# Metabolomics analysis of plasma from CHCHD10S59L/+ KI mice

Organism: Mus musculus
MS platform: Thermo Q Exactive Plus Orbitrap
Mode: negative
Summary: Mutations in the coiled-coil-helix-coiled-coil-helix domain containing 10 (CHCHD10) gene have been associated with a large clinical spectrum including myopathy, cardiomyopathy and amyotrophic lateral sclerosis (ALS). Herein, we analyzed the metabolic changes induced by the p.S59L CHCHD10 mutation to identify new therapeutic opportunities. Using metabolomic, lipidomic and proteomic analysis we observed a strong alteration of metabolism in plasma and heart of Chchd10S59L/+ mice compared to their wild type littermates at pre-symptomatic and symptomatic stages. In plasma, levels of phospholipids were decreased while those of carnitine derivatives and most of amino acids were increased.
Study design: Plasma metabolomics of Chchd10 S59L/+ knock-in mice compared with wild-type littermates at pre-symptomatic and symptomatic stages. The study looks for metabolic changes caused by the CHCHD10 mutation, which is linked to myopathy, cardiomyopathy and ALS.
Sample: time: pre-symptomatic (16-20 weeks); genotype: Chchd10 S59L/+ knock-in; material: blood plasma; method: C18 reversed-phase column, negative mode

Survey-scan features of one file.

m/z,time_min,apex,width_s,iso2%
517.131,11.74,1.8e5,3,-
511.248,11.75,3.7e5,3,-
315.218,11.75,2.2e5,3,-
256.192,11.76,4.5e5,3,-
339.218,11.76,4.4e5,6,-
117.918,11.77,7.2e5,7,-
351.180,11.77,3.8e5,4,-
249.150,11.77,2.7e5,2,-
354.229,11.77,2.6e5,3,-
365.195,11.77,4.4e5,5,-
358.170,11.77,2.6e5,4,-
429.250,11.77,2.4e5,5,-
464.302,11.77,2.3e5,3,-
381.192,11.78,1.8e5,3,-
347.146,11.78,4.6e5,3,-
415.133,11.78,2.0e5,3,-
377.219,11.79,5.2e5,3,-
118.926,11.79,2.6e5,3,-
455.275,11.80,4.1e5,4,-
523.262,11.80,2.0e5,3,-
360.276,11.81,8.7e5,3,-
117.918,11.81,6.7e5,1,-
556.327,11.82,3.1e5,5,-
301.202,11.82,1.8e5,3,-
269.176,11.82,4.9e5,6,-
118.926,11.83,2.8e5,2,-
377.271,11.84,2.3e5,3,-
118.926,11.85,2.8e5,2,-
281.176,11.86,3.3e5,8,-
333.208,11.86,2.6e5,5,-
253.181,11.87,1.7e5,4,-
355.211,11.88,6.0e5,3,-
646.298,11.89,3.7e5,11,-
284.224,11.89,1.8e5,2,-
241.181,11.89,7.2e5,5,-
349.203,11.89,3.0e5,5,-
423.198,11.89,2.3e5,3,-
377.195,11.89,2.2e5,4,-
117.918,11.89,7.5e5,4,-
501.170,11.90,2.8e5,3,-
311.185,11.90,5.8e5,3,-
379.172,11.90,2.2e5,4,-
433.182,11.91,6.1e5,3,-
118.926,11.91,2.6e5,5,-
649.317,11.91,1.8e5,4,-
487.343,11.92,2.8e5,3,-
417.227,11.92,2.1e5,4,-
483.363,11.92,2.1e5,30,-
716.302,11.92,2.0e5,5,-
533.349,11.92,1.9e5,3,-
349.239,11.93,9.9e5,3,-
342.229,11.93,2.1e5,4,-
648.314,11.93,4.2e5,5,-
215.165,11.94,1.1e6,3,-
201.149,11.94,4.6e5,11,-
283.153,11.94,2.1e5,3,-
117.918,11.95,8.0e5,2,-
301.239,11.95,3.0e5,3,-
118.926,11.97,2.8e5,1,-
114.933,11.97,5.0e5,14,-
270.208,11.97,4.1e5,3,-
253.145,11.97,3.8e5,3,-
447.198,12.00,4.3e5,4,-
239.165,12.00,1.0e6,3,-
327.218,12.00,5.6e5,5,-
307.153,12.00,2.2e5,2,-
411.287,12.00,1.8e5,3,-
279.160,12.01,2.4e5,4,-
377.195,12.01,8.5e5,5,-
355.211,12.01,6.5e5,3,-
391.138,12.01,3.8e5,4,-
353.234,12.01,3.2e5,8,-
445.183,12.01,2.9e5,5,-
423.198,12.01,2.7e5,3,-
250.112,12.01,2.2e5,6,-
117.918,12.02,8.4e5,3,-
241.181,12.02,3.6e5,4,-
359.208,12.02,1.7e5,3,-
441.316,12.02,2.8e5,28,-
227.165,12.02,2.7e5,4,-
359.245,12.02,2.4e5,6,-
114.933,12.03,4.5e5,2,-
117.918,12.04,7.8e5,1,-
437.291,12.04,3.0e5,3,-
471.312,12.04,2.0e5,3,-
373.203,12.05,2.5e5,4,-
304.192,12.05,4.9e5,3,-
298.157,12.05,2.3e5,44,-
118.926,12.06,2.8e5,5,-
305.174,12.06,4.0e5,3,-
313.239,12.06,5.1e5,7,-
469.296,12.06,2.1e5,3,-
146.960,12.07,5.7e5,28,-
293.174,12.08,1.1e6,3,-
361.161,12.08,3.6e5,3,-
295.192,12.08,2.4e5,8,-
279.197,12.08,2.4e5,3,-
429.149,12.08,1.8e5,3,-
384.276,12.09,2.2e5,4,-
340.250,12.09,3.5e5,3,-
